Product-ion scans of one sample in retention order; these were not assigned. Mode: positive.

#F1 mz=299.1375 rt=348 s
++++ 50-100%: [299.138]
+++ 15-50%: [271.145]
++ 4-15%: [226.110 / 253.135 / 255.115 / 256.122]
+ 0-4%: [104.971 / 151.108 / 185.118 / 210.075 / 211.128 / 222.082 / 225.096 / 226.069 / 227.153 / 263.239 / 270.988 / 282.109]

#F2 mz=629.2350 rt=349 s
++++ 50-100%: [331.101 / 629.237]
+++ 15-50%: [332.103 / 343.104]
++ 4-15%: [297.080 / 299.109 / 344.100 / 357.066 / 358.067 / 359.291 / 562.338 / 627.610]
+ 0-4%: [90.976 / 224.066 / 299.069 / 337.165 / 376.183 / 514.422]

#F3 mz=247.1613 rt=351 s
++++ 50-100%: [124.085]
+++ 15-50%: [125.088]
++ 4-15%: [80.943 / 129.944 / 148.087 / 206.139 / 211.887]

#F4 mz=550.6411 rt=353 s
++++ 50-100%: [160.985 / 209.080 / 295.105 / 298.075 / 309.139 / 352.798 / 395.803 / 411.003 / 415.320 / 437.209 / 513.316 / 528.372 / 531.414 / 533.461 / 547.170 / 547.993 / 548.627]
+++ 15-50%: [277.213]

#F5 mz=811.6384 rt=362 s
++++ 50-100%: [184.071]
++ 4-15%: [104.100 / 107.955 / 118.970 / 185.070 / 343.775 / 407.752 / 522.163 / 541.089 / 606.539 / 624.553 / 641.481 / 652.270 / 661.434 / 663.461 / 741.161 / 765.955 / 771.584]

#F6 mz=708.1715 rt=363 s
++++ 50-100%: [708.164]
+++ 15-50%: [286.996 / 372.942 / 548.781 / 550.000 / 555.327 / 579.984 / 640.284 / 645.556]
++ 4-15%: [307.091 / 368.967 / 373.106 / 381.147 / 419.125 / 496.994 / 507.310 / 646.428 / 681.516]

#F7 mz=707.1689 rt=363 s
++++ 50-100%: [707.168]
+ 0-4%: [123.086 / 188.968 / 207.030 / 281.049 / 282.045 / 299.066 / 344.993 / 355.079 / 356.076 / 371.104 / 373.099 / 429.107 / 431.087 / 447.122 / 448.121 / 449.124 / 478.688]

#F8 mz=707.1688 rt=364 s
++++ 50-100%: [707.170]
+ 0-4%: [223.063 / 282.043 / 297.083 / 341.024 / 357.070 / 371.101 / 372.104 / 373.100 / 374.094 / 430.086 / 431.108 / 432.083 / 445.113 / 446.124 / 448.110 / 557.515 / 644.009]

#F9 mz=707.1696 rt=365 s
++++ 50-100%: [707.171]
+ 0-4%: [207.177 / 225.056 / 281.047 / 301.056 / 355.080 / 356.066 / 357.069 / 371.101 / 372.100 / 373.046 / 373.095 / 380.305 / 447.121 / 459.712 / 694.121 / 705.489 / 705.551]

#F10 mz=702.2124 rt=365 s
++++ 50-100%: [223.062 / 266.997 / 355.067 / 356.065 / 371.106 / 429.092]
+++ 15-50%: [158.035 / 225.042 / 253.019 / 297.083 / 303.799 / 359.028 / 372.102 / 373.104 / 400.730 / 445.124 / 446.109 / 665.478]

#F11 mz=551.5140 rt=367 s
++++ 50-100%: [218.270 / 281.295 / 282.269 / 296.256 / 313.285 / 515.451 / 551.510]
+++ 15-50%: [146.941 / 231.170 / 282.299 / 299.060 / 460.114 / 467.757 / 471.468 / 491.449 / 501.490 / 535.478 / 548.612]

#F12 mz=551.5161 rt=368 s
++++ 50-100%: [551.517]
+++ 15-50%: [140.902 / 175.034 / 222.861 / 242.851 / 251.118 / 272.867 / 296.250 / 333.259 / 337.973 / 373.178 / 409.242 / 430.990 / 450.280 / 530.266 / 548.338 / 548.386 / 549.300]

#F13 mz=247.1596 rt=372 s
++++ 50-100%: [124.086]
+++ 15-50%: [80.947]
++ 4-15%: [125.089 / 125.992 / 126.086 / 145.965 / 148.088 / 180.964 / 181.970 / 184.983 / 204.990 / 206.149 / 235.898]

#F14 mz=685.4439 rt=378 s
++++ 50-100%: [685.436]
++ 4-15%: [181.084 / 315.181 / 341.268 / 636.023]
+ 0-4%: [140.065 / 371.097 / 396.924 / 420.743 / 427.308 / 433.094 / 439.077 / 572.852 / 600.885 / 603.635 / 619.526 / 627.172 / 683.493]

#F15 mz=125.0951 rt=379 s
++++ 50-100%: [83.061]
+++ 15-50%: [84.065 / 102.952 / 108.050]

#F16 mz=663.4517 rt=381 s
++++ 50-100%: [495.269 / 551.331 / 607.388 / 663.460]
+++ 15-50%: [242.854 / 439.204 / 496.263 / 552.329 / 608.407 / 661.464]
++ 4-15%: [80.945 / 90.976 / 158.990 / 257.217 / 353.265 / 388.891 / 420.745 / 440.217]

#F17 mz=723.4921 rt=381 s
++++ 50-100%: [685.437]
+++ 15-50%: [663.458 / 686.444]
++ 4-15%: [551.318 / 552.332 / 607.375 / 663.307 / 664.457 / 685.355 / 687.444 / 721.496]
+ 0-4%: [293.095 / 439.203 / 495.253 / 496.268 / 665.463 / 686.188 / 721.562]

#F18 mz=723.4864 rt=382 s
++++ 50-100%: [685.436]
+++ 15-50%: [663.460 / 686.439]
++ 4-15%: [495.263 / 496.266 / 551.323 / 607.393 / 608.385 / 664.450 / 687.451]
+ 0-4%: [80.948 / 140.067 / 383.146 / 386.985 / 439.203 / 494.697 / 552.334 / 556.853]

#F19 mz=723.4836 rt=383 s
++++ 50-100%: [685.437]
+++ 15-50%: [663.461 / 686.438]
++ 4-15%: [495.265 / 551.333 / 607.392 / 664.460 / 687.445]
+ 0-4%: [334.051 / 383.144 / 438.208 / 439.199 / 496.264 / 552.329 / 608.397 / 609.397 / 665.454 / 703.436]

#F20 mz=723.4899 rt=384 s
++++ 50-100%: [685.437]
+++ 15-50%: [663.455 / 686.435]
++ 4-15%: [495.269 / 551.325 / 607.394 / 608.396 / 664.451 / 665.466 / 687.443]
+ 0-4%: [281.023 / 383.135 / 439.201 / 496.272 / 552.330 / 609.393 / 685.335 / 703.448]

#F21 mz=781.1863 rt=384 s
++++ 50-100%: [781.190]
++ 4-15%: [116.100 / 189.017 / 268.997 / 274.820 / 355.069 / 356.072 / 357.069 / 372.064 / 372.107 / 373.079 / 376.825 / 432.082 / 445.115 / 462.688 / 551.328 / 554.951 / 777.523]

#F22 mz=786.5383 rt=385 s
++++ 50-100%: [783.189 / 784.184]
+++ 15-50%: [184.073]
++ 4-15%: [124.082 / 185.084 / 206.897 / 256.813 / 307.955 / 312.791 / 339.787 / 495.262 / 607.385 / 663.482 / 732.392 / 733.507 / 782.182 / 782.272 / 784.287]

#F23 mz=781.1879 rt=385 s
++++ 50-100%: [781.188]
++ 4-15%: [297.080 / 299.063 / 355.070 / 356.070 / 371.099 / 372.099 / 373.099 / 431.077]
+ 0-4%: [115.087 / 124.088 / 167.054 / 184.070 / 298.095 / 359.031 / 374.105 / 445.119 / 447.121]

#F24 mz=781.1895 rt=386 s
++++ 50-100%: [781.189]
++ 4-15%: [355.073 / 356.071 / 371.097 / 372.101 / 373.101 / 446.123 / 447.117]
+ 0-4%: [223.066 / 224.062 / 225.063 / 287.017 / 297.077 / 299.077 / 429.086 / 433.090 / 445.123 / 663.445]

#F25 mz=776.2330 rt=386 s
++++ 50-100%: [299.061 / 355.066 / 371.098]
+++ 15-50%: [223.063 / 266.995 / 281.055 / 285.010 / 286.001 / 300.057 / 356.065 / 359.026 / 372.097 / 429.083 / 430.096 / 445.120 / 446.119]
++ 4-15%: [225.042 / 503.096]

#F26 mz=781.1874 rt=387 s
++++ 50-100%: [781.186]
++ 4-15%: [184.070 / 223.061 / 342.018 / 355.067 / 356.066 / 360.033 / 371.096 / 373.099 / 447.118]
+ 0-4%: [359.033 / 361.017 / 372.107 / 429.085 / 446.124 / 521.147 / 559.522 / 779.227]

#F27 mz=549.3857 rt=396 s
++++ 50-100%: [549.380]
+++ 15-50%: [162.995 / 165.927 / 181.119 / 190.905 / 218.915 / 220.849 / 245.019 / 264.124 / 282.276 / 296.254 / 319.179 / 380.792 / 471.922 / 483.974 / 508.966 / 514.278 / 547.362]

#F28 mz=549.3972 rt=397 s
++++ 50-100%: [80.948]
+++ 15-50%: [141.091 / 180.872 / 186.017 / 210.916 / 219.093 / 295.103 / 298.344 / 318.991 / 319.109 / 362.800 / 384.990 / 385.767 / 404.819 / 439.272 / 546.323 / 547.387 / 547.458]

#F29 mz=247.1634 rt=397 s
++++ 50-100%: [124.086]
+++ 15-50%: [80.947]
++ 4-15%: [117.957 / 124.061 / 165.106 / 166.113 / 170.960 / 181.979 / 206.138]
+ 0-4%: [162.994 / 184.968 / 189.114]

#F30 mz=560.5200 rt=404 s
++++ 50-100%: [129.986 / 560.527]
+++ 15-50%: [107.969 / 227.190 / 247.015 / 267.052 / 269.135 / 299.303 / 310.312 / 329.959 / 330.843 / 340.778 / 350.019 / 384.766 / 385.177 / 435.738 / 513.956 / 558.450]

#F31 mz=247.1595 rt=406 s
++++ 50-100%: [124.086]
+++ 15-50%: [206.138]
++ 4-15%: [80.947 / 90.974 / 107.963 / 125.086 / 148.083 / 204.847]
+ 0-4%: [189.091 / 230.133]

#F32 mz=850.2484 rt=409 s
++++ 50-100%: [223.062 / 281.047 / 299.057 / 355.070 / 356.066 / 371.103 / 372.103 / 429.087 / 430.091 / 445.124 / 447.123]
+++ 15-50%: [242.777 / 341.012 / 371.063 / 373.102 / 392.687 / 446.121 / 679.974]

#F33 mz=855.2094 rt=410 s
++++ 50-100%: [855.209]
++ 4-15%: [281.048 / 355.068 / 356.070 / 357.072 / 358.065 / 372.102 / 373.096 / 430.085 / 445.106 / 447.119]
+ 0-4%: [98.958 / 299.072 / 368.983 / 374.077 / 429.089 / 441.032 / 478.319]

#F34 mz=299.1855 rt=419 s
++++ 50-100%: [299.186]
++ 4-15%: [158.966 / 200.002 / 211.126 / 257.237 / 282.278]

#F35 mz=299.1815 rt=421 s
++++ 50-100%: [299.180]
+++ 15-50%: [90.978]
++ 4-15%: [107.958 / 237.102 / 253.958 / 255.141 / 258.084 / 271.869]

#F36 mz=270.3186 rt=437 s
++++ 50-100%: [80.948 / 230.144 / 254.249]
+++ 15-50%: [127.997 / 152.980 / 181.123 / 184.183 / 186.222 / 193.994 / 212.234 / 233.120 / 254.178 / 256.929]

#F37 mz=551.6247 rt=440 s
++++ 50-100%: [158.964 / 197.156 / 285.145 / 298.344]
+++ 15-50%: [200.954 / 216.925 / 256.821 / 256.977 / 290.045 / 311.042 / 359.952 / 428.917 / 478.344 / 480.989 / 509.867 / 509.983 / 529.996 / 547.289]

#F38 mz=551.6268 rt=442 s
++++ 50-100%: [551.633]
+++ 15-50%: [80.947 / 184.885 / 497.232]
++ 4-15%: [112.108 / 158.067 / 162.994 / 216.932 / 218.919 / 245.118 / 287.920 / 298.343 / 334.844 / 368.946 / 372.212 / 506.776 / 513.400 / 549.370]

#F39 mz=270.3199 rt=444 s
++++ 50-100%: [186.221]
+++ 15-50%: [126.027 / 148.087 / 177.136 / 184.886 / 187.229 / 190.900 / 254.244]

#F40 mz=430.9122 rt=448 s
++++ 50-100%: [226.950]
+++ 15-50%: [90.977 / 158.967]
++ 4-15%: [162.006 / 176.971 / 192.147 / 241.039 / 277.841 / 305.124 / 310.876 / 311.292 / 379.803 / 389.763 / 405.966 / 417.311 / 428.199 / 429.295 / 429.323]

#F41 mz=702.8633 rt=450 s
++++ 50-100%: [158.964 / 226.949 / 430.912]
+++ 15-50%: [362.933 / 566.896]
++ 4-15%: [148.934 / 227.954 / 274.826 / 280.893 / 294.939 / 362.857 / 427.800 / 432.864 / 562.276 / 627.881 / 632.790 / 632.976 / 655.949]

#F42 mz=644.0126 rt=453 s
++++ 50-100%: [644.013]
++ 4-15%: [80.946 / 204.885 / 222.826 / 244.863 / 244.916 / 276.073 / 278.785 / 283.878 / 316.778 / 347.760 / 457.693 / 532.697 / 559.817 / 588.428 / 623.621 / 624.449]

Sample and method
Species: Homo sapiens
MS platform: maXis
Data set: DrugMetabolism
Keywords: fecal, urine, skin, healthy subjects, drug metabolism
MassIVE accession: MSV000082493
